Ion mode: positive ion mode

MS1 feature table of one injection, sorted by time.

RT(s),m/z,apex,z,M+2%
213,1131.180,1.1e2,-,-
213,1277.233,1.0e2,1,-
213,749.134,9.6e1,1,-
213,993.180,9.2e1,-,-
213,303.047,8.2e1,-,-
213,664.071,8.0e1,-,-
213,349.088,7.3e1,-,-
213,706.105,7.2e1,-,-
213,331.129,6.5e1,-,-
213,165.054,5.4e1,-,-
213,580.058,5.3e1,-,-
213,705.100,5.1e1,-,-
213,711.118,5.1e1,-,-
213,297.083,4.2e1,-,-
213,676.301,1.3e2,-,-
213,560.046,1.1e2,-,-
213,140.995,9.2e1,-,-
214,130.159,7.9e1,-,-
214,595.160,4.3e1,-,-
214,389.215,6.9e1,-,-
215,141.960,1.0e2,-,-
215,145.954,1.2e2,-,-
215,147.937,5.4e1,-,-
216,184.985,1.6e2,-,-
216,641.170,2.0e2,-,-
216,147.932,5.1e1,-,-
217,146.064,7.1e1,-,-
217,128.952,6.5e1,-,-
217,158.961,1.5e2,1,-
217,369.117,7.5e1,-,-
217,568.030,5.8e1,-,-
217,133.975,4.5e1,-,-
218,578.139,9.1e1,-,-
218,125.965,5.4e1,-,-
218,147.045,9.9e1,-,-
218,280.080,8.5e1,-,-
218,192.063,6.6e1,-,-
218,178.990,5.0e1,-,-
219,353.131,1.1e2,-,-
219,140.990,9.2e1,-,-
219,229.152,8.2e1,-,-
219,146.062,5.4e1,-,-
219,376.101,7.9e1,1,-
220,376.095,1.3e2,1,-
220,392.068,9.9e1,-,-
220,800.146,1.7e2,1,-
220,845.140,1.5e2,1,59
220,1166.254,6.4e1,2,-
220,866.101,5.8e1,-,-
220,1168.745,5.5e1,-,-
220,650.087,4.2e1,-,-
221,795.143,1.9e2,1,-
221,1542.373,1.9e2,-,-
221,1033.339,1.8e2,-,-
221,440.147,1.5e2,-,-
221,918.131,1.4e2,-,-
221,1530.357,1.2e2,-,-
221,1537.860,9.7e1,-,-
221,743.419,9.4e1,-,-
221,1881.020,9.0e1,-,-
221,422.137,8.5e1,-,-
221,1881.524,6.4e1,-,-
221,1539.869,6.3e1,-,-
221,1909.467,5.3e1,-,-
221,571.083,5.2e1,-,-
221,841.161,5.0e1,-,-
221,1908.961,5.0e1,-,-
221,863.102,4.7e1,-,-
221,836.149,1.7e2,-,-
221,768.175,1.6e2,2,-
221,1226.241,1.0e2,1,-
221,197.051,9.4e1,-,-
221,597.912,6.4e1,-,-
221,1165.738,5.0e1,1,-
221,309.114,4.3e1,-,-
222,794.138,1.9e2,-,-
222,648.075,1.2e2,-,-
222,129.054,7.8e1,-,-
222,1907.463,5.4e1,-,-
222,838.158,5.4e1,-,-
222,863.115,5.2e1,-,-
222,1169.254,4.6e1,-,-
222,870.122,4.2e1,-,-
222,802.156,4.1e1,-,-
222,1391.308,4.1e1,1,-
222,419.580,4.0e1,-,-
222,813.147,4.0e1,-,-
222,649.082,1.2e2,-,-
222,833.118,8.3e1,-,-
222,707.043,4.2e1,-,-
223,1222.214,1.1e2,-,-
224,481.987,2.0e2,1,27
224,1220.225,9.4e1,1,-
224,182.062,1.1e2,-,-
224,293.115,1.0e2,-,-
224,397.029,5.9e1,-,-
224,350.117,5.0e1,-,-
224,598.161,4.6e1,-,-
225,505.180,1.6e2,-,-
225,611.169,4.5e1,-,-
225,866.115,1.1e2,-,-
225,868.108,7.7e1,-,-
226,425.082,1.8e2,1,-
226,1183.270,1.3e2,-,-
226,538.324,1.0e2,1,-
226,440.035,9.7e1,-,-
226,177.054,8.1e1,-,-
226,236.987,7.7e1,-,-
226,278.026,5.5e1,-,-
226,493.039,4.1e1,-,-
226,176.968,1.5e2,-,-
226,386.118,1.3e2,-,-
226,443.049,5.9e1,-,-
226,224.068,5.8e1,-,-
226,404.147,5.3e1,-,-
226,479.021,4.4e1,-,-
227,505.176,1.9e2,1,-
227,182.962,5.5e1,-,-
227,498.259,7.1e1,-,-
228,113.964,9.6e1,-,-
228,500.195,6.7e1,-,-
228,142.990,4.8e1,-,-
228,469.156,7.3e1,-,-
229,456.145,1.5e2,-,-
229,450.107,5.4e1,-,-
229,294.096,4.4e1,-,-
229,546.055,9.3e1,-,-
229,233.083,9.1e1,-,-
229,328.029,8.3e1,-,-
230,743.219,4.4e1,-,-
230,757.213,6.3e1,-,-
230,178.990,5.0e1,-,-
230,500.206,4.9e1,-,-
230,146.067,4.7e1,-,-
231,147.933,5.8e1,-,-
231,536.988,1.7e2,-,-
231,237.069,1.6e2,-,-
232,538.989,7.3e1,-,-
233,388.029,1.5e2,-,-
233,273.075,1.3e2,-,-
233,289.067,1.3e2,-,-
233,385.021,1.2e2,-,-
233,139.988,1.0e2,-,-
233,123.043,1.0e2,-,-
233,124.051,8.5e1,-,-
233,386.021,8.2e1,-,-
233,690.326,7.1e1,-,-
233,564.056,7.1e1,-,-
233,165.054,6.9e1,-,-
233,390.024,6.3e1,-,-
233,297.079,4.0e1,-,-
233,443.047,9.2e1,-,-
233,491.041,5.1e1,-,-
234,404.153,1.5e2,-,-
234,225.075,1.2e2,-,-
234,440.038,6.2e1,-,-
234,182.965,5.3e1,-,-
234,445.043,4.4e1,-,-
234,628.192,4.0e1,-,-
234,630.303,2.0e2,1,-
234,409.107,1.8e2,-,-
234,209.152,1.1e2,-,-
234,742.226,1.1e2,-,-
234,489.047,7.0e1,-,-
235,425.082,1.9e2,-,-
235,303.046,1.3e2,-,-
235,1221.301,7.3e1,-,-
235,643.144,5.5e1,-,-
235,505.026,2.0e2,1,48
235,633.142,1.8e2,-,-
235,715.083,1.8e2,-,-
235,667.081,1.7e2,1,-
235,1115.180,1.7e2,1,50
235,950.124,1.3e2,-,-
235,1275.236,1.1e2,1,-
235,546.048,9.7e1,-,-
235,676.308,7.8e1,1,-
235,503.027,7.4e1,-,-
235,669.069,7.2e1,-,-
235,660.078,6.4e1,-,-
235,147.936,6.2e1,-,-
235,145.049,4.8e1,-,-
236,291.173,9.3e1,-,-
236,609.136,6.6e1,-,-
236,711.080,5.5e1,-,-
236,587.074,4.7e1,-,-
236,706.321,1.3e2,-,-
236,579.147,8.6e1,-,-
236,635.080,5.1e1,-,-
237,186.969,1.1e2,-,-
237,207.140,8.0e1,-,-
237,690.322,5.1e1,-,-
237,354.116,1.4e2,-,-
238,498.255,5.8e1,-,-
239,141.958,9.8e1,-,-
239,140.995,8.8e1,-,-
240,149.933,5.9e1,-,-
240,125.965,5.4e1,-,-
240,433.107,4.9e1,-,-
241,147.933,6.0e1,-,-
242,503.189,6.7e1,-,-
242,465.697,5.4e1,-,-
242,603.120,4.3e1,-,-
242,383.028,2.0e2,1,22
242,665.109,1.8e2,-,-
242,518.011,1.4e2,-,-
242,987.122,1.2e2,-,-
242,633.157,9.7e1,-,-
242,722.079,9.5e1,1,-
242,379.029,9.1e1,-,-
242,1155.280,7.6e1,-,-
242,1264.221,7.5e1,-,-
242,676.073,6.5e1,-,-
242,427.030,6.0e1,-,-
242,755.038,5.1e1,-,-
243,480.169,8.1e1,-,-
243,467.113,8.1e1,-,-
243,399.992,5.7e1,-,-
243,301.032,5.1e1,-,-
243,427.038,4.2e1,-,-
245,251.090,1.1e2,-,-
245,441.035,5.1e1,-,-
246,867.213,4.8e1,-,-
246,207.064,1.3e2,1,-
246,303.139,7.6e1,-,-
246,200.092,4.7e1,-,-
247,218.101,1.2e2,-,-
247,147.933,6.7e1,-,-
247,156.986,4.5e1,-,-
247,711.217,9.5e1,1,-
248,611.153,7.6e1,-,-
248,193.048,7.5e1,-,-
248,609.106,5.6e1,-,-
249,164.020,1.6e2,-,-
249,138.979,1.1e2,-,-
249,140.952,9.3e1,-,-
249,105.037,7.9e1,-,-
249,741.227,1.6e2,-,-
249,154.967,8.0e1,-,-
249,125.963,4.4e1,-,-
249,128.952,4.4e1,-,-
250,303.132,1.6e2,-,-
250,137.965,6.1e1,-,-
250,140.993,1.0e2,-,-
251,746.306,5.4e1,-,-
251,147.934,6.1e1,-,-
252,237.187,2.1e2,-,-
252,651.089,1.6e2,1,-
252,530.058,1.1e2,-,-
252,460.025,9.5e1,-,-
252,644.083,8.6e1,-,-
252,602.036,5.8e1,-,-
252,1371.131,4.5e1,-,-
252,235.846,1.6e2,-,-
252,598.897,1.6e2,2,-
252,622.120,1.5e2,2,-
252,235.965,1.3e2,-,-
252,1838.413,9.7e1,-,-
252,162.093,7.8e1,-,-
252,701.075,7.8e1,-,-
252,550.080,7.8e1,1,-
252,594.322,7.4e1,-,-
252,1238.238,7.4e1,1,-
252,532.047,7.1e1,-,-
252,1649.325,6.6e1,1,-
252,1811.455,5.4e1,-,-
252,1373.121,3.9e1,-,-
253,601.176,7.2e1,-,-
253,1086.185,7.1e1,-,-
253,1783.491,6.4e1,-,-
253,501.048,5.6e1,-,-
253,383.998,4.7e1,-,-
253,1567.383,4.5e1,-,-
253,127.038,4.5e1,-,-
253,503.035,4.2e1,-,-
253,462.014,4.0e1,-,-
253,379.053,8.6e1,1,63
253,505.026,6.5e1,-,-
253,487.028,6.1e1,-,-
253,634.125,5.6e1,-,-
253,145.051,5.3e1,-,-
253,528.062,3.9e1,-,-
254,725.050,4.1e1,-,-
254,1189.323,1.0e2,1,34
254,695.098,8.0e1,-,-
254,1242.244,7.6e1,-,-
254,701.083,6.9e1,-,-
254,735.134,6.9e1,-,-
254,1080.183,6.2e1,1,-
254,662.100,5.4e1,-,-
254,691.091,5.3e1,-,-
254,542.207,4.5e1,-,-
254,182.961,4.2e1,-,-
255,694.109,1.6e2,-,-
255,1097.186,1.2e2,-,-
255,544.046,1.2e2,-,-
255,690.099,1.1e2,-,-
255,710.118,1.1e2,-,-
255,723.047,7.6e1,-,-
255,721.047,5.9e1,-,-
255,734.142,5.8e1,-,-
255,484.242,4.8e1,-,-
255,303.050,1.1e2,-,-
255,1035.201,9.3e1,-,-
256,1130.205,1.6e2,-,-
256,1241.312,9.8e1,-,-
256,251.088,9.5e1,-,-
256,441.032,7.6e1,-,-
256,1132.207,7.4e1,-,-
256,771.235,6.7e1,-,-
256,716.292,4.9e1,-,-
256,638.123,1.9e2,2,-
256,519.044,1.7e2,-,-
256,625.771,1.4e2,-,-
256,1899.437,1.1e2,-,-
256,1279.270,8.7e1,-,-
256,1065.208,8.4e1,-,-
256,717.075,6.8e1,-,-
256,562.061,6.0e1,-,-
256,1113.202,5.4e1,-,-
256,640.125,5.1e1,-,-
256,683.097,4.9e1,-,-
257,678.090,2.0e2,-,-
257,978.146,1.4e2,-,-
257,560.071,8.8e1,-,-
257,1931.435,8.4e1,-,-
257,1304.268,8.3e1,-,-
257,562.046,7.3e1,-,-
257,517.045,5.7e1,-,-
257,1255.371,4.7e1,-,-
257,521.039,7.8e1,-,-
257,361.557,5.2e1,-,-
258,967.143,8.1e1,-,-
258,719.058,5.9e1,-,-
258,1264.230,5.0e1,-,-
259,666.078,9.8e1,-,-
259,646.118,7.9e1,2,-
259,660.076,7.9e1,1,43
259,1289.259,5.9e1,1,-
259,1115.180,5.8e1,-,-
259,717.060,5.6e1,-,-
259,614.160,1.5e2,-,-
259,617.166,1.4e2,-,-
259,706.085,1.4e2,-,-
259,1274.229,1.3e2,-,-
259,576.254,1.3e2,-,-
259,384.007,1.3e2,-,-
259,543.250,1.1e2,-,-
259,542.249,1.0e2,-,-
259,592.247,7.8e1,-,-
259,707.079,7.2e1,-,-
259,1270.230,5.2e1,-,-
259,498.020,4.4e1,-,-
259,1404.139,4.1e1,-,-
260,502.017,1.5e2,-,-
260,671.076,1.2e2,-,-
260,747.316,9.2e1,-,-
260,379.028,8.3e1,-,-
260,1283.218,7.8e1,-,-
260,140.995,6.8e1,-,-
260,737.043,5.7e1,1,-
260,617.336,7.8e1,1,-
260,562.241,4.4e1,-,-
260,505.032,4.1e1,-,-
261,513.240,1.0e2,-,-
261,530.247,4.9e1,-,-
261,512.222,1.5e2,-,-
261,641.172,7.6e1,-,-
261,317.065,7.0e1,-,-
262,771.238,1.3e2,1,-
262,182.964,7.0e1,-,-
262,519.044,4.2e1,-,-
263,141.958,8.7e1,-,-
263,579.166,4.6e1,-,-
264,178.991,4.6e1,-,-
264,130.967,4.9e1,-,-
265,233.090,1.4e2,-,-
265,484.243,1.2e2,-,-
265,382.847,4.9e1,-,-
265,178.086,4.7e1,-,-
265,399.023,9.2e1,-,-
265,682.162,6.7e1,-,-
266,681.168,1.8e2,-,-
266,184.985,1.4e2,-,-
267,867.209,8.1e1,-,-
267,202.124,4.1e1,-,-
268,160.075,1.9e2,-,-
268,534.999,1.5e2,-,-
268,186.970,1.1e2,-,-
268,140.995,8.7e1,-,-
268,399.119,5.8e1,-,-
268,177.055,5.5e1,-,-
268,114.959,4.8e1,-,-
268,537.000,5.3e1,-,-
268,125.965,5.2e1,-,-
268,420.752,4.0e1,-,-
269,128.953,5.3e1,-,-
269,207.137,1.7e2,-,-
269,438.236,1.5e2,-,-
269,147.938,6.5e1,-,-
